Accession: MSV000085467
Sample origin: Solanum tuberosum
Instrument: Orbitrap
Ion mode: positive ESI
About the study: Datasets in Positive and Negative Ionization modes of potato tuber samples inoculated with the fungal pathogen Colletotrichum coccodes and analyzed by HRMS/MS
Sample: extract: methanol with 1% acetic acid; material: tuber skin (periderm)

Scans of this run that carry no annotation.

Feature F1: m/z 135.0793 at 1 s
83.0247, int 3
84.0325, int 14
93.0453, int 100
94.0531, int 82
135.0792, int 63

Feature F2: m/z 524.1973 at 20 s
91.0546, int 3
119.0492, int 7
123.0442, int 17
136.0757, int 67
147.0439, int 9
165.0546, int 60
182.0812, int 100
248.0812, int 3

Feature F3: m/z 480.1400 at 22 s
56.9657, int 8
98.9757, int 7
128.9860, int 5
146.9968, int 7
177.0076, int 7
189.0079, int 5
205.0019, int 12
206.0701, int 25
216.0898, int 10
223.0117, int 11
224.0798, int 47
230.0696, int 15
242.0704, int 13
248.0803, int 100
260.0799, int 33
266.0897, int 25
272.0791, int 6
278.0921, int 9
318.0858, int 40
336.0966, int 39
350.1108, int 13
480.1374, int 21

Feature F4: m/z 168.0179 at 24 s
56.9657, int 28
84.9603, int 4
91.0052, int 13
100.0103, int 10
100.9914, int 4
103.0048, int 3
109.0288, int 4
112.0102, int 31
113.0234, int 4
121.0153, int 100
126.0663, int 90
144.9814, int 10
147.0124, int 4
151.0614, int 71
162.9912, int 13

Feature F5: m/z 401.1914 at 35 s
72.0815, int 4
91.9630, int 4
150.0912, int 8
151.0388, int 100
185.0043, int 4
220.0959, int 6
222.1121, int 10
256.8228, int 3
317.1490, int 25
383.1795, int 5
401.1921, int 19

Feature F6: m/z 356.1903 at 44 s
91.9641, int 4
105.0339, int 47
106.0374, int 28
117.0329, int 4
135.0440, int 9
136.0477, int 9
136.0761, int 4
145.0289, int 8
146.0321, int 10
163.0390, int 85
164.0423, int 100
174.0913, int 9
175.0945, int 12
176.1072, int 7
177.1103, int 11
223.8444, int 3
249.1360, int 3
272.1476, int 35
310.0932, int 4
320.1682, int 5
338.1802, int 9
356.1906, int 18

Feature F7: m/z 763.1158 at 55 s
75.9158, int 5
135.0443, int 10
145.0289, int 13
163.0390, int 100
164.0421, int 8
234.9689, int 19
252.9794, int 46
302.9965, int 9
330.9915, int 11
337.0921, int 7
354.9907, int 7
363.0142, int 6
378.9896, int 21
391.0090, int 7
409.0208, int 29
518.4485, int 6
571.0491, int 18
578.6605, int 6
710.7422, int 6
719.1082, int 5
745.1129, int 8

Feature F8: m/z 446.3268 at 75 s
98.0969, int 5
145.0292, int 4
146.0319, int 4
177.0542, int 12
178.0577, int 12
367.2135, int 2
446.3264, int 100

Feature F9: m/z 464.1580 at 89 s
103.0545, int 11
131.0491, int 100
163.0751, int 53

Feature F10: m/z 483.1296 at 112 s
85.9302, int 6
131.0491, int 8
201.0369, int 25
313.8347, int 8
313.8676, int 8
319.0459, int 13
321.0619, int 14
483.1283, int 100

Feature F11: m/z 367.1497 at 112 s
81.0339, int 2
90.9769, int 2
100.1123, int 55
101.1156, int 19
126.1277, int 3
331.1711, int 3
367.1484, int 100

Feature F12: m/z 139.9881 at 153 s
56.9657, int 6
57.9357, int 5
74.0972, int 100
114.0892, int 17
116.9722, int 25

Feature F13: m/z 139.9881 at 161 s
56.9656, int 6
57.9356, int 4
74.0971, int 100
114.0891, int 13
116.9720, int 22

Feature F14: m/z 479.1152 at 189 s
74.9198, int 3
84.9456, int 3
88.1182, int 3
88.1249, int 3
225.0431, int 4
341.1057, int 21
367.1218, int 9
397.1313, int 27
433.1093, int 10
467.7728, int 4
479.1149, int 100

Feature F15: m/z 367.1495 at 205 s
232.8692, int 2
315.8855, int 3
331.1714, int 3
343.8796, int 4
367.1487, int 100

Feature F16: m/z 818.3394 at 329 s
57.0344, int 30
131.0341, int 100
135.0806, int 9
173.0961, int 17
219.1015, int 4
265.1068, int 28
577.2431, int 12
818.3420, int 16

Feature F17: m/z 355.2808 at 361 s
218.8680, int 5
285.8907, int 5
308.8994, int 32
331.9149, int 10
355.2806, int 100

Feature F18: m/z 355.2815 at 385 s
218.8672, int 11
308.8993, int 17
309.8974, int 5
326.9117, int 5
355.2812, int 100

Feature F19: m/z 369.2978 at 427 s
317.9958, int 5
369.2978, int 100

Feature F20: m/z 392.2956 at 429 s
89.0603, int 11
149.0239, int 8
151.0970, int 11
241.9355, int 6
392.2941, int 100

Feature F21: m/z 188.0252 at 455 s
62.9302, int 4
65.0271, int 8
106.0534, int 41
106.0659, int 5
107.0614, int 14
120.0565, int 4
121.9669, int 15
123.9651, int 18
123.9825, int 28
146.9985, int 18
147.0672, int 17
147.0799, int 29
148.0749, int 3
148.0876, int 4
161.0832, int 4
165.0091, int 100
165.0778, int 3
175.0052, int 5
188.0252, int 5

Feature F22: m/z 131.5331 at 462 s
62.9296, int 8
78.9990, int 3
85.0763, int 4
88.0044, int 71
91.0293, int 17
97.0096, int 100
106.0148, int 12
111.0202, int 4
115.9639, int 22
116.9718, int 8
121.9658, int 7

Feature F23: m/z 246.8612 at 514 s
113.0250, int 6
142.9763, int 7
190.0637, int 10
201.9539, int 6
208.8831, int 19
219.0900, int 100
226.8935, int 57

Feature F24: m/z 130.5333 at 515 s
71.9300, int 4
72.9378, int 3
77.9993, int 5
87.0046, int 100
96.0097, int 14
107.9507, int 3
113.9639, int 24
125.9610, int 10
